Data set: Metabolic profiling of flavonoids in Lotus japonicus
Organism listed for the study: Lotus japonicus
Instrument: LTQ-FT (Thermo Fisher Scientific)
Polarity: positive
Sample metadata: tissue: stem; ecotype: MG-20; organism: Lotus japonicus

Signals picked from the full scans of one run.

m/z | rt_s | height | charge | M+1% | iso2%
807.1787 | 2353 | 1.5e4 | - | - | -
719.2903 | 2353 | 1.3e4 | - | - | -
308.0005 | 2354 | 2.3e4 | - | - | -
815.1726 | 2354 | 2.2e4 | 1 | 40 | 37
761.2261 | 2354 | 1.4e4 | 1 | 43 | -
775.2417 | 2354 | 1.4e4 | - | - | -
819.1674 | 2354 | 8.3e3 | - | - | -
235.1803 | 2356 | 2.5e4 | - | - | -
249.2059 | 2356 | 2.2e4 | - | - | -
222.4308 | 2357 | 1.1e4 | - | - | -
304.6419 | 2357 | 8.6e3 | - | - | -
554.1865 | 2357 | 7.5e3 | - | - | -
734.2088 | 2358 | 1.5e4 | - | - | -
665.2815 | 2358 | 1.4e4 | - | - | -
538.2493 | 2358 | 1.4e4 | - | - | -
686.2706 | 2358 | 1.0e4 | - | - | -
377.0414 | 2358 | 7.6e3 | - | - | -
311.9945 | 2358 | 7.5e3 | - | - | -
697.3075 | 2358 | 7.4e3 | - | - | -
1333.5873 | 2359 | 1.7e4 | 1 | 94 | -
222.4320 | 2359 | 1.7e4 | 3 | 51 | -
334.1476 | 2359 | 1.5e4 | 2 | 24 | -
344.6395 | 2359 | 1.3e4 | 2 | 28 | -
670.2338 | 2359 | 1.2e4 | - | - | -
705.2453 | 2359 | 9.4e3 | - | - | -
1355.5663 | 2359 | 9.1e3 | 1 | 74 | -
816.2678 | 2359 | 8.8e3 | - | - | -
222.4341 | 2360 | 2.8e4 | 3 | 31 | -
989.4601 | 2360 | 2.7e4 | 1 | 60 | -
947.3548 | 2360 | 2.5e4 | 1 | 45 | -
309.9976 | 2360 | 2.4e4 | - | - | -
494.7482 | 2360 | 1.9e4 | 2 | 55 | -
720.2681 | 2360 | 1.9e4 | 1 | 35 | -
388.0012 | 2360 | 1.5e4 | - | - | -
633.1843 | 2360 | 1.3e4 | - | - | -
521.2227 | 2360 | 1.1e4 | - | - | -
376.0114 | 2360 | 1.1e4 | - | - | -
494.7411 | 2360 | 8.9e3 | 2 | 49 | -
920.3549 | 2360 | 8.4e3 | 1 | 55 | -
1011.4758 | 2361 | 2.9e4 | 1 | 54 | -
